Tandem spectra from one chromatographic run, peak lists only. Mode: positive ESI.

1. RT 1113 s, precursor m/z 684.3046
n;mass;rel. int.
1;359.028;100
2;171.138;57
3;341.017;51
4;149.045;47
5;225.042;41
6;285.009;34
7;221.084;33
8;355.069;33
9;239.094;23
10;299.061;19
11;167.055;13
12;400.984;11
13;281.051;11
14;184.073;10
15;418.994;8
16;429.088;7
17;324.986;6
18;223.063;6

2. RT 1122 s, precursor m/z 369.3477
n;mass;rel. int.
1;351.277;100
2;309.235;52
3;327.304;37
4;352.347;35
5;313.174;21
6;333.344;19
7;247.120;11
8;323.366;8
9;281.143;8
10;229.193;8
11;324.333;7
12;295.169;7
13;197.166;7
14;212.248;7
15;228.219;7
16;334.389;6
17;123.167;6
18;291.300;6

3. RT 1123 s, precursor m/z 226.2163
n;mass;rel. int.
1;167.155;100
2;208.200;89
3;166.126;53
4;141.087;33
5;209.227;32
6;180.216;14
7;198.153;10
8;155.180;8
9;168.118;8
10;169.131;7
11;184.155;4
12;136.054;4
13;164.187;3
14;109.139;3
15;151.115;3
16;142.042;3
17;114.107;2
18;128.059;2

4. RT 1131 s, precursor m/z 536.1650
n;mass;rel. int.
1;299.061;100
2;149.045;63
3;281.051;62
4;344.976;32
5;415.036;20
6;167.055;18
7;359.028;14
8;221.084;11
9;223.063;9
10;225.042;8
11;326.965;7
12;341.017;7
13;239.094;7
14;403.325;4
15;147.066;4
16;104.107;4
17;255.232;4
18;355.068;3

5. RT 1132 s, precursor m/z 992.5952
n;mass;rel. int.
1;184.073;100
2;104.107;67
3;115.075;60
4;497.343;57
5;496.339;54
6;478.329;11
7;105.110;11
8;479.330;9
9;185.077;7
10;255.230;4
11;255.208;4
12;106.900;4
13;481.527;4
14;281.253;4
15;299.162;4
16;113.146;4
17;258.973;4
18;103.078;4

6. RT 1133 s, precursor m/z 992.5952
n;mass;rel. int.
1;271.062;100
2;496.433;94
3;957.600;76
4;497.444;55
5;600.632;40
6;385.010;32
7;956.525;18
8;479.508;17
9;343.271;16
10;599.561;15
11;499.258;15
12;915.738;15
13;685.529;11
14;229.116;11
15;974.802;10
16;852.652;9
17;571.462;9
18;517.386;8

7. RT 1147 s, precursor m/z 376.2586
n;mass;rel. int.
1;358.313;100
2;359.249;58
3;293.281;33
4;341.182;14
5;348.356;11
6;302.234;11
7;357.317;9
8;331.327;8
9;344.224;8
10;292.267;7
11;306.307;6
12;340.208;6
13;209.134;5
14;301.334;5
15;163.187;5
16;157.130;5
17;246.257;5
18;123.146;5

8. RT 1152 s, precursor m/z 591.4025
n;mass;rel. int.
1;533.347;100
2;574.462;19
3;573.417;11
4;479.390;3
5;478.382;2
6;531.462;2
7;559.429;2
8;534.217;2
9;535.192;1
10;579.787;1
11;281.289;1
12;515.584;1
13;575.616;1

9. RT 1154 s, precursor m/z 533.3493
n;mass;rel. int.
1;392.291;100
2;515.513;66
3;516.392;31
4;524.925;27
5;391.359;14
6;421.359;12
7;473.446;12
8;514.609;10
9;475.437;10
10;420.324;9
11;457.386;9
12;393.250;9
13;497.351;7
14;501.336;7
15;472.515;7
16;522.469;6
17;364.312;6
18;403.284;5

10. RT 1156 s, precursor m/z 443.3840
n;mass;rel. int.
1;425.384;100
2;426.408;32
3;300.233;24
4;387.264;22
5;299.154;21
6;383.271;20
7;385.387;14
8;407.399;8
9;411.285;8
10;317.237;7
11;397.345;7
12;324.358;7
13;311.147;6
14;323.267;6
15;355.362;5
16;271.263;5
17;341.373;5
18;123.114;5

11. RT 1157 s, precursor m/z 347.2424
n;mass;rel. int.
1;291.161;100
2;329.293;48
3;235.091;23
4;319.241;19
5;330.325;5
6;225.159;5
7;193.121;5
8;289.338;5
9;328.408;4
10;123.059;3
11;207.109;3
12;311.342;3
13;149.136;3
14;189.144;3
15;263.281;3
16;191.144;2
17;151.142;2
18;217.190;2

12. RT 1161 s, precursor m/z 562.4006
n;mass;rel. int.
1;544.492;100
2;545.435;75
3;450.506;33
4;502.457;32
5;503.326;28
6;550.886;27
7;526.540;27
8;543.510;25
9;475.523;20
10;530.578;19
11;449.510;18
12;527.437;18
13;499.325;17
14;504.288;16
15;553.636;16
16;418.357;15
17;496.713;14
18;501.536;12

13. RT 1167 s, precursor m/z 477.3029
n;mass;rel. int.
1;421.290;100
2;420.281;36
3;365.191;11
4;364.201;8
5;419.368;6
6;459.360;6
7;415.319;4
8;433.339;3
9;460.390;2
10;434.313;2
11;458.363;2
12;416.302;2
13;363.212;1
14;441.452;1

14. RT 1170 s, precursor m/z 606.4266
n;mass;rel. int.
1;588.454;100
2;589.473;64
3;494.540;64
4;265.306;57
5;594.999;54
6;493.491;53
7;184.127;40
8;551.296;32
9;266.218;23
10;571.513;21
11;598.162;19
12;531.766;18
13;267.298;17
14;465.561;16
15;466.471;16
16;548.528;16
17;574.513;14
18;321.393;13

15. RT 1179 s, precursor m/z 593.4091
n;mass;rel. int.
1;535.419;100
2;575.453;52
3;576.431;24
4;533.538;22
5;585.028;19
6;557.544;11
7;519.482;10
8;534.419;9
9;561.495;9
10;492.337;9
11;486.210;8
12;481.508;6
13;537.224;6
14;487.097;6
15;518.733;6
16;491.347;6
17;543.413;5
18;461.490;5

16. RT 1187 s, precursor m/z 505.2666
n;mass;rel. int.
1;135.982;100
2;218.074;23
3;458.278;21
4;411.269;19
5;445.272;19
6;487.372;16
7;446.345;6
8;449.239;4
9;161.999;4
10;123.060;3
11;447.342;3
12;124.093;3
13;488.357;2
14;288.170;2
15;417.206;2
16;469.416;2
17;460.462;2
18;336.226;2

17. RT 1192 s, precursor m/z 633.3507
n;mass;rel. int.
1;216.123;100
2;633.350;69
3;419.230;65
4;123.117;25
5;136.052;22
6;383.253;14
7;570.350;9
8;597.374;7
9;100.076;5
10;218.130;5
11;242.138;4
12;202.107;4
13;159.065;4
14;176.091;4
15;539.332;4
16;298.201;4
17;356.230;3
18;567.362;3

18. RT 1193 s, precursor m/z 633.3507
n;mass;rel. int.
1;597.473;100
2;419.288;49
3;216.130;22
4;383.294;8
5;567.422;6
6;570.415;4
7;501.364;3
8;298.218;2
9;615.497;2
10;598.405;2
11;616.553;2
12;159.086;1
13;420.322;1
14;539.448;1
15;416.391;1
16;445.355;1

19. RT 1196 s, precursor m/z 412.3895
n;mass;rel. int.
1;394.366;100
2;395.316;83
3;333.352;32
4;367.328;26
5;349.424;20
6;269.100;20
7;290.195;19
8;283.248;19
9;352.300;18
10;306.310;16
11;183.193;13
12;377.351;12
13;289.243;10
14;272.286;10
15;376.442;10
16;354.393;10
17;277.334;9
18;380.359;8

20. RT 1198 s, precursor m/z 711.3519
n;mass;rel. int.
1;653.298;100
2;597.237;24
3;678.407;15
4;369.181;13
5;255.231;7
6;534.348;5
7;140.143;4
8;502.325;4
9;443.239;4
10;184.072;4
11;283.264;3
12;256.235;3
13;313.119;2
14;216.121;2
15;133.085;2
16;103.039;2
17;367.169;2
18;123.117;1

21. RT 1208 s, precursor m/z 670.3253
n;mass;rel. int.
1;653.403;100
2;636.635;26
3;652.511;21
4;611.455;13
5;593.508;12
6;621.455;10
7;638.511;10
8;635.657;7
9;661.605;6
10;572.616;5
11;651.672;5
12;614.542;5
13;607.566;5
14;612.517;5
15;558.525;4
16;634.379;4
17;610.291;4
18;625.554;3

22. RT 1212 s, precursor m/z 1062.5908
n;mass;rel. int.
1;1045.725;100
2;1044.564;30
3;877.889;21
4;269.163;13
5;666.424;12
6;1032.694;11
7;1018.876;11
8;999.854;10
9;1030.639;10
10;1005.603;9
11;977.601;9
12;922.984;9
13;1015.647;8
14;777.479;8
15;949.116;8
16;1026.670;8
17;840.686;7
18;493.345;7

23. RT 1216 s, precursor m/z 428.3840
n;mass;rel. int.
1;411.330;100
2;285.162;97
3;318.944;70
4;410.395;55
5;341.083;45
6;383.366;27
7;365.349;20
8;270.302;17
9;209.093;16
10;393.302;13
11;368.451;13
12;269.280;12
13;185.195;9
14;316.394;8
15;372.265;8
16;186.119;8
17;315.325;6
18;392.462;6

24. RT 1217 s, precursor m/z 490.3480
n;mass;rel. int.
1;472.438;100
2;473.358;66
3;455.381;34
4;481.744;23
5;255.265;22
6;256.276;21
7;432.530;18
8;431.472;16
9;427.461;15
10;445.349;15
11;471.448;15
12;434.421;13
13;329.368;11
14;430.375;10
15;474.369;10
16;413.492;9
17;446.418;9
18;454.435;8

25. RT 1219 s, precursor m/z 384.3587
n;mass;rel. int.
1;366.351;100
2;367.273;73
3;227.162;36
4;255.167;19
5;348.330;13
6;349.342;12
7;339.350;9
8;342.352;9
9;324.330;7
10;258.138;5
11;268.173;4
12;314.351;4
13;321.324;4
14;328.184;4
15;329.167;3
16;340.337;3
17;241.299;3
18;312.295;3

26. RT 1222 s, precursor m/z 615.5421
n;mass;rel. int.
1;503.477;100
2;476.504;39
3;502.530;12
4;598.542;11
5;460.492;8
6;504.163;6
7;597.551;4
8;364.331;4
9;140.098;3
10;607.027;2
11;348.334;2
12;486.490;2
13;475.569;2
14;390.359;1
15;477.360;1

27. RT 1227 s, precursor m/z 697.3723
n;mass;rel. int.
1;639.319;100
2;611.325;56
3;369.182;38
4;697.369;23
5;583.258;17
6;255.232;14
7;433.153;9
8;256.235;8
9;577.519;8
10;103.039;6
11;270.250;5
12;184.074;5
13;599.502;5
14;235.125;4
15;309.278;4
16;527.191;3
17;133.086;2
18;283.263;2

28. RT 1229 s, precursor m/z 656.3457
n;mass;rel. int.
1;199.132;100
2;215.127;33
3;600.248;19
4;255.231;8
5;133.086;8
6;169.122;6
7;371.190;6
8;370.184;6
9;544.195;5
10;109.101;4
11;127.076;4
12;177.112;4
13;369.180;3
14;170.129;3
15;123.117;3
16;106.901;3
17;216.124;3
18;113.059;3

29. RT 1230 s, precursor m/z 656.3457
n;mass;rel. int.
1;639.458;100
2;600.440;47
3;638.483;46
4;463.340;34
5;199.130;24
6;605.616;18
7;599.466;14
8;587.615;12
9;479.304;12
10;215.176;12
11;611.531;11
12;621.523;10
13;598.607;10
14;581.446;10
15;607.587;9
16;515.404;9
17;597.398;6
18;375.280;6

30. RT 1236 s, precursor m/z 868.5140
n;mass;rel. int.
1;371.225;100
2;654.480;61
3;453.336;37
4;581.459;37
5;216.085;36
6;499.361;34
7;821.612;31
8;298.195;20
9;736.573;18
10;571.410;17
11;324.199;14
12;699.494;9
13;202.090;6
14;416.217;6
15;371.911;5
16;538.411;5
17;693.610;4
18;397.255;4

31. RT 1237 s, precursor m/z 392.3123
n;mass;rel. int.
1;374.336;100
2;262.218;43
3;250.220;35
4;221.191;20
5;375.315;14
6;220.184;13
7;347.372;10
8;222.188;10
9;276.232;7
10;238.166;6
11;290.281;5
12;264.203;5
13;192.188;5
14;261.202;4
15;236.204;4
16;233.191;3
17;308.234;3
18;280.175;3

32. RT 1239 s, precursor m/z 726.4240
n;mass;rel. int.
1;639.392;100
2;709.626;13
3;627.664;12
4;628.629;8
5;708.663;5
6;707.702;3
7;255.312;3
8;691.576;3
9;392.200;3
10;668.619;2
11;611.411;2
12;667.614;2
13;666.527;2
14;605.607;2
15;640.346;2
16;621.547;2
17;596.410;2
18;677.732;2

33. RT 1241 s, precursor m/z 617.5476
n;mass;rel. int.
1;505.486;100
2;504.497;76
3;478.492;33
4;477.496;27
5;503.493;16
6;462.477;5
7;476.506;5
8;461.494;5
9;561.415;4
10;365.302;3
11;599.445;3
12;140.049;3
13;488.497;2
14;141.057;2
15;364.357;2
16;557.354;1
17;366.390;1
18;506.538;1

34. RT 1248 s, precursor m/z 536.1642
n;mass;rel. int.
1;299.061;100
2;149.045;66
3;281.050;60
4;344.975;33
5;167.055;18
6;415.035;14
7;116.107;13
8;359.028;12
9;221.084;9
10;225.042;9
11;326.966;8
12;223.063;7
13;239.094;7
14;341.016;6
15;195.002;4
16;123.117;4
17;417.859;3
18;227.175;3

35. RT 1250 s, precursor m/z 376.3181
n;mass;rel. int.
1;358.371;100
2;359.223;49
3;293.247;34
4;302.260;24
5;341.283;18
6;320.322;16
7;348.261;14
8;335.281;11
9;340.335;7
10;234.234;6
11;250.207;5
12;331.371;5
13;316.229;5
14;99.085;5
15;247.266;5
16;291.254;5
17;151.094;4
18;113.121;4

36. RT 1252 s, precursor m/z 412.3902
n;mass;rel. int.
1;395.309;100
2;394.341;73
3;348.340;61
4;352.338;43
5;349.359;29
6;393.390;14
7;269.109;13
8;370.183;12
9;366.345;12
10;377.365;10
11;365.345;10
12;353.333;8
13;324.205;8
14;364.412;7
15;376.320;7
16;290.284;6
17;380.298;6
18;314.256;5

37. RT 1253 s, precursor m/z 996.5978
n;mass;rel. int.
1;581.440;100
2;782.555;86
3;864.667;62
4;499.341;22
5;298.177;21
6;216.092;19
7;699.534;14
8;821.567;4
9;367.333;2
10;742.569;2
11;808.707;2
12;865.610;2
13;416.340;2
14;783.591;2
15;582.334;2
16;978.584;1
17;650.605;1
18;406.266;1

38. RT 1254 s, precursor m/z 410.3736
n;mass;rel. int.
1;352.371;100
2;392.396;73
3;391.385;29
4;393.370;25
5;279.254;12
6;374.405;9
7;354.249;8
8;350.405;8
9;280.209;7
10;282.349;6
11;353.299;6
12;281.244;6
13;378.428;5
14;251.273;4
15;278.210;4
16;238.299;4
17;321.322;4
18;195.192;4

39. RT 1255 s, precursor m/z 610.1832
n;mass;rel. int.
1;355.070;100
2;285.009;99
3;221.084;54
4;299.061;50
5;149.045;47
6;239.095;34
7;281.051;32
8;400.984;28
9;526.364;21
10;418.995;17
11;344.976;16
12;167.055;13
13;266.999;12
14;442.306;12
15;415.036;9
16;400.223;7
17;225.042;7
18;184.073;4

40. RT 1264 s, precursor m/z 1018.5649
n;mass;rel. int.
1;777.513;100
2;833.695;79
3;1001.907;44
4;864.612;34
5;493.369;30
6;960.367;25
7;1000.592;21
8;549.346;21
9;925.487;16
10;982.905;16
11;283.270;15
12;762.816;15
13;832.957;15
14;986.756;14
15;581.526;14
16;343.349;14
17;484.267;13
18;844.433;13

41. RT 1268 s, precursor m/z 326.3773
n;mass;rel. int.
1;326.378;100
2;298.310;49
3;284.295;6
4;267.268;2
5;268.300;1
6;266.284;1
7;308.294;1
8;200.164;1
9;95.085;1
10;109.101;1
11;123.117;1

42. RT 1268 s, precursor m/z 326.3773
n;mass;rel. int.
1;298.301;100
2;326.375;19
3;308.286;13
4;284.315;7
5;298.917;5
6;268.283;5
7;309.272;3
8;266.286;3
9;267.250;2
10;200.169;2
11;270.150;1
12;290.270;1
13;291.249;1

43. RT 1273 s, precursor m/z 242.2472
n;mass;rel. int.
1;224.125;100
2;225.183;71
3;207.184;42
4;200.183;13
5;182.126;12
6;184.080;10
7;189.171;9
8;183.202;8
9;210.122;7
10;198.222;6
11;124.833;6
12;156.061;6
13;88.047;6
14;114.125;5
15;122.129;4
16;197.253;4
17;164.118;3
18;116.041;3

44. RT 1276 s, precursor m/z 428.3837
n;mass;rel. int.
1;411.320;100
2;410.356;71
3;319.004;55
4;365.332;33
5;383.440;24
6;270.287;20
7;316.364;20
8;269.224;17
9;393.396;16
10;340.984;16
11;368.319;15
12;347.382;11
13;253.195;10
14;315.308;9
15;209.034;8
16;343.311;8
17;370.409;8
18;392.454;7

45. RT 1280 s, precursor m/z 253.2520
n;mass;rel. int.
1;235.218;100
2;217.153;22
3;197.120;20
4;123.146;17
5;109.135;15
6;151.136;12
7;97.088;11
8;137.126;11
9;207.197;11
10;179.183;10
11;165.122;10
12;81.081;9
13;83.078;8
14;111.111;8
15;193.138;8
16;211.145;6
17;225.217;6
18;183.139;5

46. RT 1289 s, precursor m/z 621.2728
n;mass;rel. int.
1;565.210;100
2;621.273;90
3;509.148;18
4;433.117;12
5;377.054;8
6;369.182;2
7;309.279;2
8;184.073;2
9;583.385;2
10;295.109;1
11;253.098;1
12;239.046;1
13;508.393;1
14;147.117;1

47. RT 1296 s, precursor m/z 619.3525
n;mass;rel. int.
1;581.488;100
2;309.309;24
3;583.465;22
4;610.987;18
5;582.460;3
6;601.677;2
7;506.476;2
8;507.475;1
9;584.184;1
10;227.207;1

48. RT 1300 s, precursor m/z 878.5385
n;mass;rel. int.
1;184.073;100
2;297.280;32
3;133.086;31
4;283.260;27
5;791.492;26
6;466.332;20
7;274.913;20
8;197.133;20
9;754.361;19
10;264.111;19
11;620.513;19
12;106.901;17
13;204.997;17
14;426.056;17
15;251.807;16

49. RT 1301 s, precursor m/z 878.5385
n;mass;rel. int.
1;861.683;100
2;860.591;43
3;791.630;27
4;834.814;14
5;843.652;12
6;802.701;12
7;693.691;10
8;608.228;9
9;845.005;9
10;776.717;8
11;784.703;8
12;818.682;8
13;820.790;7
14;390.058;7
15;721.327;7
16;815.666;7
17;775.581;6
18;805.007;6

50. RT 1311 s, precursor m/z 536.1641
n;mass;rel. int.
1;299.061;100
2;149.045;63
3;281.050;59
4;344.976;34
5;184.073;28
6;167.055;18
7;415.035;15
8;359.028;13
9;104.107;11
10;221.084;10
11;223.063;9
12;225.042;9
13;239.094;8
14;326.965;7
15;341.017;7
16;147.065;4
17;281.246;3
18;355.070;3

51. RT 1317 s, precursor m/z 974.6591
n;mass;rel. int.
1;957.737;100
2;283.248;58
3;957.126;11
4;675.467;6
5;958.491;5
6;415.361;3
7;913.698;3
8;869.755;2
9;437.349;2
10;284.095;2
11;525.321;1
12;327.346;1
13;481.397;1
14;719.588;1
15;569.435;1
16;393.246;1
17;331.147;1
18;287.213;1

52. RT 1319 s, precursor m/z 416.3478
n;mass;rel. int.
1;399.284;100
2;398.332;90
3;361.221;28
4;381.320;27
5;397.274;23
6;353.270;21
7;371.265;18
8;360.247;15
9;356.311;15
10;380.415;12
11;359.304;11
12;177.102;10
13;358.173;10
14;339.287;9
15;315.325;9
16;304.342;8
17;337.298;8
18;290.225;6

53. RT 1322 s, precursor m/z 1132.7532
n;mass;rel. int.
1;309.278;100
2;227.200;16
3;171.138;15
4;133.086;11
5;199.169;9
6;155.070;4
7;99.044;3
8;111.044;2
9;255.230;2
10;125.059;2
11;106.896;1
12;353.307;1
13;912.250;1
14;222.263;1
15;131.071;1
16;931.753;1
17;1126.365;1
18;305.378;1

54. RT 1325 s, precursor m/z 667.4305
n;mass;rel. int.
1;609.490;100
2;618.106;96
3;649.638;36
4;632.628;27
5;650.471;17
6;611.451;16
7;639.439;14
8;607.432;13
9;619.066;12
10;635.624;11
11;552.616;10
12;631.631;9
13;604.513;9
14;517.577;9
15;591.587;8
16;648.586;8
17;467.264;8
18;658.760;7

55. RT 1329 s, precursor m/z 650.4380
n;mass;rel. int.
1;184.065;100
2;633.541;33
3;307.290;13
4;149.081;7
5;632.637;4
6;283.329;2
7;309.287;2
8;631.882;2
9;641.851;1
10;291.226;1
11;592.605;1
12;496.464;1

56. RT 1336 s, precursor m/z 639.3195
n;mass;rel. int.
1;611.366;100
2;583.334;30
3;369.207;12
4;621.346;6
5;612.116;4
6;433.188;4
7;527.270;2
8;555.340;1

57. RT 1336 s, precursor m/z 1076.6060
n;mass;rel. int.
1;283.263;100
2;103.039;49
3;631.187;4
4;485.793;4
5;147.064;4
6;296.172;3
7;190.205;3
8;400.321;3
9;247.263;3
10;123.990;3
11;337.833;3
12;415.991;3
13;482.164;3
14;282.165;3
15;303.273;3
16;259.815;3
17;284.206;3

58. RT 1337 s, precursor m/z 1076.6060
n;mass;rel. int.
1;283.279;100
2;1059.783;90
3;1058.880;45
4;877.485;24
5;941.198;9
6;732.445;9
7;791.483;9
8;1034.223;8
9;613.592;8
10;1055.449;7
11;964.617;7
12;878.880;7
13;593.057;6
14;741.702;6
15;585.530;6
16;227.232;6
17;855.853;5
18;947.632;5

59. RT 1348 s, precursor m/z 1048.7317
n;mass;rel. int.
1;1031.818;100
2;309.277;72
3;353.304;11
4;1030.961;8
5;441.366;7
6;335.303;5
7;723.548;4
8;987.892;4
9;485.418;3
10;397.387;3
11;943.833;3
12;529.469;2
13;573.497;2
14;617.524;2
15;705.572;2
16;661.617;1
17;351.417;1
18;273.330;1

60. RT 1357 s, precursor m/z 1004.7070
n;mass;rel. int.
1;987.805;100
2;309.253;68
3;353.295;9
4;441.310;8
5;986.960;7
6;309.865;5
7;335.302;5
8;943.818;4
9;679.484;4
10;988.651;3
11;485.330;3
12;397.289;3
13;529.393;2
14;573.488;2
15;899.642;2
16;617.416;2
17;351.290;1
18;291.275;1

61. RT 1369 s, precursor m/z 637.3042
n;mass;rel. int.
1;581.241;100
2;525.180;40
3;393.086;16
4;637.304;14
5;337.023;7
6;469.117;4
7;147.117;1
8;239.046;1
9;295.109;1

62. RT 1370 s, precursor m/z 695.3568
n;mass;rel. int.
1;639.381;100
2;677.610;92
3;678.604;47
4;637.455;20
5;184.107;18
6;676.554;17
7;369.401;12
8;665.340;12
9;635.445;11
10;619.553;11
11;660.272;10
12;659.490;10
13;583.301;10
14;580.690;9
15;663.754;9
16;307.348;8
17;649.725;8
18;621.441;8

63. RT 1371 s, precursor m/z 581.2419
n;mass;rel. int.
1;337.024;100
2;393.087;73
3;525.181;55
4;469.119;38
5;147.117;29
6;581.244;24
7;239.047;21
8;526.185;14
9;394.090;10
10;338.028;10
11;470.122;8
12;413.056;6
13;227.047;5
14;295.110;5
15;141.070;5
16;163.016;5
17;175.016;4
18;189.164;3

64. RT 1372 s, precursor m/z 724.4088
n;mass;rel. int.
1;690.613;100
2;706.626;91
3;675.683;87
4;707.676;68
5;689.685;41
6;637.434;39
7;675.069;28
8;625.752;25
9;270.862;21
10;626.701;21
11;715.278;20
12;705.701;20
13;647.651;19
14;688.558;19
15;692.083;19
16;638.454;18
17;692.697;17
18;328.983;17

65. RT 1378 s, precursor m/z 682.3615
n;mass;rel. int.
1;581.241;100
2;525.179;55
3;393.085;31
4;337.023;19
5;469.117;10
6;637.303;9
7;147.117;4
8;239.046;3
9;295.108;2

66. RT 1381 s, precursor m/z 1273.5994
n;mass;rel. int.
1;637.366;100
2;581.302;40
3;525.287;13
4;638.386;3
5;469.136;3

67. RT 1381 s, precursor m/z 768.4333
n;mass;rel. int.
1;751.685;100
2;750.663;78
3;733.362;67
4;650.537;51
5;627.668;44
6;668.629;36
7;283.303;32
8;649.132;28
9;740.570;27
10;710.580;25
11;637.454;22
12;485.397;21
13;567.555;19
14;667.852;19
15;718.123;18
16;711.781;18
17;638.508;17
18;642.723;16

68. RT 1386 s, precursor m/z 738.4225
n;mass;rel. int.
1;637.379;100
2;721.602;80
3;720.419;79
4;283.253;43
5;706.542;20
6;640.486;18
7;307.322;13
8;682.378;11
9;664.216;11
10;681.323;10
11;693.711;10
12;703.639;10
13;697.292;9
14;606.637;9
15;675.619;9
16;702.575;9
17;689.622;7
18;648.611;7

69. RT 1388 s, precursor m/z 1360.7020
n;mass;rel. int.
1;1042.856;100
2;1344.186;59
3;724.555;21
4;313.048;20
5;1089.665;19
6;653.503;18
7;725.189;16
8;723.688;16
9;722.381;15
10;1304.619;15
11;346.238;14
12;1233.856;13
13;1104.136;13
14;377.261;11
15;749.627;10
16;1071.504;4

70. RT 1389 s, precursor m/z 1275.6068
n;mass;rel. int.
1;638.417;100
2;637.440;69
3;639.409;57
4;582.419;45
5;581.324;28
6;583.392;20
7;526.252;17
8;525.203;11
9;527.325;6
10;640.379;5
11;469.165;4
12;470.305;3
13;1258.232;2
14;394.172;1

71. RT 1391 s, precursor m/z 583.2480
n;mass;rel. int.
1;526.183;100
2;583.248;77
3;527.186;47
4;394.089;41
5;393.085;31
6;337.023;26
7;338.027;20
8;470.121;20
9;525.179;15
10;395.091;13
11;471.123;8
12;339.028;8
13;469.117;7
14;239.046;7
15;147.117;7
16;240.050;4
17;148.120;4
18;296.112;3

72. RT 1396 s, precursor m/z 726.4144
n;mass;rel. int.
1;637.384;100
2;708.656;48
3;627.656;47
4;709.586;43
5;184.059;33
6;699.394;32
7;628.682;31
8;707.642;27
9;638.394;24
10;666.532;19
11;639.542;16
12;649.820;16
13;694.675;15
14;677.700;13
15;692.670;13
16;717.538;13
17;640.464;12
18;691.586;12

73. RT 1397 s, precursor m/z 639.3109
n;mass;rel. int.
1;583.248;100
2;527.185;32
3;582.245;22
4;639.311;16
5;526.183;14
6;394.089;8
7;395.091;7
8;393.085;4
9;337.023;3
10;338.026;3
11;471.123;3
12;525.177;2
13;339.028;2
14;470.119;2
15;581.245;1
16;147.117;1

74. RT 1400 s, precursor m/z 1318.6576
n;mass;rel. int.
1;1258.958;100
2;729.824;68
3;1033.864;66
4;1043.757;64
5;750.555;60
6;1168.103;60
7;681.378;56
8;850.503;53
9;991.725;52
10;1007.604;51
11;682.425;42
12;1273.809;39
13;606.189;39
14;495.547;38
15;1046.664;37
16;935.526;34
17;600.380;33
18;1301.251;32

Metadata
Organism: Homo sapiens
Acquired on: LTQ Orbitrap Velos
Study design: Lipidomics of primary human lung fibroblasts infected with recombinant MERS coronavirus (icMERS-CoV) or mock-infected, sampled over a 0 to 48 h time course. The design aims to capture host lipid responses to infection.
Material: primary lung fibroblasts
Time: 48 h
Treatment: mock infection (control)
Method: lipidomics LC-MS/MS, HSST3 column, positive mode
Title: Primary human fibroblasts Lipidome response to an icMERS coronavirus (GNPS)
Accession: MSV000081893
